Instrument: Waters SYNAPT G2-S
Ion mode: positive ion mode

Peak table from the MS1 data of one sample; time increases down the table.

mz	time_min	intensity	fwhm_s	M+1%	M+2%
470.339	11.65	4.5e2	2	-	-
364.798	11.65	4.5e2	3	48	-
447.123	11.65	4.4e2	8	-	-
376.956	11.65	4.1e2	5	-	-
407.321	11.65	3.8e2	1	-	-
341.214	11.65	8.2e2	5	-	-
161.048	11.65	4.4e2	4	-	-
834.222	11.65	4.2e2	1	-	-
407.837	11.65	3.9e2	11	49	-
427.070	11.65	6.7e2	2	-	-
236.063	11.65	4.4e2	2	-	-
906.248	11.65	4.2e2	5	-	-
458.463	11.66	5.5e2	6	40	-
455.109	11.66	4.4e2	11	-	-
685.183	11.67	5.2e2	3	-	-
250.073	11.67	4.7e2	4	-	-
427.077	11.67	5.2e2	1	-	-
321.241	11.67	5.1e2	3	-	-
427.068	11.67	4.7e2	12	-	-
687.188	11.67	3.7e2	4	-	-
132.016	11.68	5.5e2	2	-	-
343.278	11.68	4.2e2	2	-	-
137.005	11.68	3.9e2	3	-	-
79.053	11.68	3.8e2	2	-	-
262.057	11.68	6.0e2	7	-	-
178.056	11.68	4.0e2	2	-	-
759.211	11.70	7.1e2	8	-	-
384.256	11.70	5.4e2	14	-	-
686.178	11.70	4.2e2	3	-	-
257.194	11.70	4.0e2	5	-	-
237.058	11.70	5.4e2	4	-	-
361.086	11.70	7.7e2	14	-	-
442.168	11.71	4.0e2	8	-	-
269.111	11.72	7.7e2	5	-	-
367.229	11.72	5.5e2	14	-	-
612.173	11.72	4.1e2	2	-	-
835.218	11.72	3.7e2	2	-	-
361.358	11.73	5.2e2	15	-	-
417.058	11.73	3.8e2	13	-	-
300.234	11.73	6.4e2	7	-	-
